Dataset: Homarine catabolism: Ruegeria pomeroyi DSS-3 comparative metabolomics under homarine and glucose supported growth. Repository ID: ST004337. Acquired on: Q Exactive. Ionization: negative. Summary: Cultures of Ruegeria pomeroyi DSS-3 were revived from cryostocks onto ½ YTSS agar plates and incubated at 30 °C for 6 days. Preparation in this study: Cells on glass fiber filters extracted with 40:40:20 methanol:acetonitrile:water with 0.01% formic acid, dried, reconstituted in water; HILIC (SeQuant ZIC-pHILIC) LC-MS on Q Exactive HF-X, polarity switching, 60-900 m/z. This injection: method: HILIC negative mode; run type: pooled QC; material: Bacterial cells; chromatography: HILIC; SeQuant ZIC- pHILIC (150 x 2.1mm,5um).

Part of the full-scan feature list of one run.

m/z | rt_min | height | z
114.9351 | 5.13 | 6.5e4 | -
61.0168 | 5.15 | 8.9e4 | -
105.0445 | 5.15 | 9.5e4 | -
214.0814 | 5.17 | 8.6e4 | -
239.1398 | 5.19 | 6.5e4 | -
164.0707 | 5.20 | 1.4e5 | 1
61.0167 | 5.21 | 9.8e4 | -
174.9538 | 5.22 | 1.0e5 | -
173.9566 | 5.24 | 1.4e5 | -
122.0348 | 5.25 | 6.6e4 | -
91.0289 | 5.26 | 2.5e5 | -
61.0163 | 5.31 | 1.4e5 | -
103.0387 | 5.32 | 3.6e5 | -
118.0398 | 5.34 | 7.5e4 | -
103.0388 | 5.35 | 3.1e5 | -
232.9242 | 5.35 | 1.9e5 | -
61.0168 | 5.35 | 1.7e5 | -
91.0289 | 5.36 | 2.4e5 | -
98.0235 | 5.36 | 8.2e4 | -
123.9009 | 5.36 | 7.5e4 | -
61.0168 | 5.37 | 1.7e5 | -
215.0735 | 5.38 | 1.4e5 | -
171.0665 | 5.39 | 1.0e5 | -
134.0348 | 5.39 | 9.9e4 | -
157.0509 | 5.39 | 9.2e4 | -
147.0665 | 5.39 | 8.4e4 | -
61.0168 | 5.39 | 1.7e5 | -
73.0282 | 5.43 | 1.1e5 | -
61.0167 | 5.44 | 1.9e5 | -
82.0479 | 5.44 | 6.2e4 | -
108.9950 | 5.44 | 6.2e4 | -
122.0347 | 5.46 | 5.9e4 | -
61.0172 | 5.46 | 1.4e5 | -
91.0289 | 5.49 | 2.9e5 | -
82.0398 | 5.49 | 2.6e5 | -
132.0556 | 5.49 | 2.3e5 | -
92.0241 | 5.49 | 1.5e5 | -
145.0509 | 5.49 | 1.5e5 | -
121.0508 | 5.49 | 1.3e5 | -
105.0445 | 5.49 | 1.3e5 | -
130.0399 | 5.49 | 1.2e5 | -
110.0347 | 5.49 | 1.1e5 | -
136.0505 | 5.49 | 1.1e5 | -
118.0399 | 5.49 | 1.0e5 | -
133.0508 | 5.49 | 1.0e5 | -
111.0551 | 5.49 | 9.5e4 | -
148.0506 | 5.49 | 9.2e4 | -
150.0663 | 5.49 | 8.8e4 | -
131.0352 | 5.49 | 8.6e4 | -
107.0238 | 5.49 | 7.6e4 | -
147.0666 | 5.49 | 7.4e4 | -
66.0085 | 5.49 | 7.3e4 | -
159.0667 | 5.49 | 7.1e4 | -
186.0777 | 5.49 | 7.0e4 | -
122.0348 | 5.49 | 6.3e4 | -
136.0505 | 5.53 | 9.6e4 | -
163.0616 | 5.53 | 8.5e4 | -
171.0666 | 5.53 | 7.3e4 | -
61.0172 | 5.60 | 1.1e5 | -
61.0163 | 5.61 | 9.9e4 | -
98.9478 | 5.61 | 3.9e5 | -
109.0394 | 5.61 | 2.9e5 | -
91.0289 | 5.61 | 2.8e5 | -
155.9459 | 5.61 | 6.4e4 | -
65.0132 | 5.63 | 1.8e5 | -
138.0662 | 5.63 | 6.9e4 | -
82.0479 | 5.63 | 6.1e4 | -
61.0167 | 5.65 | 1.1e5 | -
61.0013 | 5.69 | 6.6e4 | -
61.0168 | 5.71 | 1.2e5 | -
61.0006 | 5.71 | 9.1e4 | -
109.0395 | 5.72 | 3.4e5 | 1
82.0398 | 5.72 | 2.5e5 | -
65.0132 | 5.72 | 1.9e5 | -
92.0241 | 5.72 | 1.8e5 | -
145.0510 | 5.72 | 1.3e5 | -
68.0129 | 5.72 | 1.3e5 | -
110.0347 | 5.72 | 1.1e5 | -
121.0508 | 5.72 | 1.1e5 | -
65.9972 | 5.72 | 9.9e4 | -
133.0508 | 5.72 | 9.4e4 | -
134.0349 | 5.72 | 8.8e4 | -
148.0506 | 5.72 | 8.8e4 | -
131.0352 | 5.72 | 7.6e4 | -
99.0187 | 5.72 | 6.8e4 | -
122.0348 | 5.72 | 6.5e4 | -
108.0555 | 5.72 | 6.3e4 | -
61.0173 | 5.72 | 1.2e5 | -
163.0615 | 5.72 | 8.6e4 | -
157.0509 | 5.72 | 6.8e4 | -
96.9835 | 5.73 | 1.0e5 | -
107.0432 | 5.79 | 7.9e4 | -
61.0167 | 5.80 | 1.2e5 | -
96.9835 | 5.82 | 1.1e5 | -
61.0166 | 5.86 | 8.7e4 | -
61.0169 | 5.89 | 1.2e5 | -
139.0581 | 5.89 | 2.2e5 | -
61.0176 | 5.89 | 6.1e4 | -
98.9477 | 5.89 | 3.8e5 | -
61.0163 | 5.92 | 6.3e4 | -
117.9274 | 5.93 | 1.8e5 | -
91.0289 | 5.97 | 2.2e5 | -
122.0348 | 5.97 | 6.5e4 | -
66.0085 | 5.97 | 6.0e4 | -
61.0166 | 5.97 | 2.0e5 | -
61.0006 | 5.99 | 9.2e4 | -
77.9683 | 6.01 | 1.0e5 | -
91.0288 | 6.02 | 2.4e5 | -
107.0350 | 6.02 | 3.0e5 | 1
128.0341 | 6.04 | 1.4e5 | -
61.0170 | 6.04 | 9.4e4 | -
139.0581 | 6.05 | 3.0e5 | -
157.1224 | 6.05 | 1.1e5 | -
98.9477 | 6.09 | 3.5e5 | -
61.0165 | 6.12 | 1.4e5 | -
82.0398 | 6.13 | 2.3e5 | -
61.0173 | 6.13 | 1.1e5 | -
117.9274 | 6.13 | 1.8e5 | -
117.9274 | 6.17 | 1.8e5 | -
123.9008 | 6.18 | 8.0e4 | -
101.0595 | 6.18 | 9.5e4 | -
108.9950 | 6.20 | 7.0e4 | -
243.0618 | 6.20 | 6.5e4 | -
61.0167 | 6.21 | 1.0e5 | -
78.9656 | 6.23 | 7.9e4 | -
73.0282 | 6.23 | 7.7e4 | -
98.9477 | 6.24 | 3.7e5 | -
145.0509 | 6.24 | 2.9e5 | -
91.0289 | 6.24 | 2.9e5 | -
66.0085 | 6.24 | 2.4e5 | -
120.0555 | 6.24 | 2.3e5 | -
148.0506 | 6.24 | 2.0e5 | -
136.0505 | 6.24 | 1.6e5 | -
131.0352 | 6.24 | 1.6e5 | -
68.0129 | 6.24 | 1.5e5 | -
134.0348 | 6.24 | 1.5e5 | -
133.0508 | 6.24 | 1.5e5 | -
111.0187 | 6.24 | 1.4e5 | -
163.0615 | 6.24 | 1.4e5 | -
100.9448 | 6.24 | 1.4e5 | -
122.0348 | 6.24 | 1.3e5 | -
159.0666 | 6.24 | 1.3e5 | -
150.0662 | 6.24 | 1.3e5 | -
124.0505 | 6.24 | 1.2e5 | -
171.0666 | 6.24 | 1.1e5 | -
147.0665 | 6.24 | 1.1e5 | -
95.0238 | 6.24 | 1.1e5 | -
118.0398 | 6.24 | 1.0e5 | -
175.0617 | 6.24 | 1.0e5 | -
157.0509 | 6.24 | 9.7e4 | -
138.0662 | 6.24 | 9.3e4 | -
108.0554 | 6.24 | 8.9e4 | -
186.0777 | 6.24 | 8.8e4 | -
134.0713 | 6.24 | 8.7e4 | -
108.0190 | 6.24 | 8.5e4 | -
135.0665 | 6.24 | 8.4e4 | -
146.0713 | 6.24 | 7.6e4 | -
162.0663 | 6.24 | 7.1e4 | -
177.0772 | 6.24 | 6.8e4 | -
173.0822 | 6.24 | 6.8e4 | -
149.0458 | 6.24 | 6.5e4 | -
112.0395 | 6.24 | 6.4e4 | -
200.0936 | 6.24 | 6.2e4 | -
90.0085 | 6.24 | 6.1e4 | -
61.0167 | 6.28 | 1.7e5 | -
117.9274 | 6.28 | 2.0e5 | -
61.0163 | 6.28 | 1.2e5 | -
117.9274 | 6.31 | 2.0e5 | -
123.9008 | 6.32 | 6.3e4 | -
91.0288 | 6.34 | 1.6e5 | -
61.0174 | 6.34 | 8.1e4 | -
98.9477 | 6.36 | 3.5e5 | -
61.0167 | 6.37 | 1.7e5 | -
73.0282 | 6.38 | 8.6e4 | -
281.2485 | 6.39 | 9.0e4 | -
130.0399 | 6.40 | 1.1e5 | -
131.0352 | 6.40 | 8.4e4 | -
85.0282 | 6.40 | 1.1e5 | -
117.9274 | 6.41 | 2.7e5 | -
130.0399 | 6.47 | 1.2e5 | -
118.0398 | 6.47 | 9.4e4 | -
171.0667 | 6.47 | 7.5e4 | -
109.0395 | 6.48 | 3.0e5 | -
107.0431 | 6.48 | 1.0e5 | -
163.0615 | 6.48 | 6.9e4 | -
122.0347 | 6.48 | 6.8e4 | -
61.0165 | 6.53 | 1.6e5 | -
194.9391 | 6.54 | 9.4e4 | -
61.0166 | 6.58 | 1.4e5 | -
91.0289 | 6.60 | 3.2e5 | -
145.0509 | 6.60 | 2.6e5 | -
163.0615 | 6.60 | 1.7e5 | -
148.0505 | 6.60 | 1.6e5 | -
66.0085 | 6.60 | 1.4e5 | -
118.0398 | 6.60 | 1.4e5 | -
61.0166 | 6.60 | 1.4e5 | -
124.0504 | 6.60 | 1.3e5 | -
147.0666 | 6.60 | 1.2e5 | -
135.0665 | 6.60 | 1.2e5 | -
131.0352 | 6.60 | 1.2e5 | -
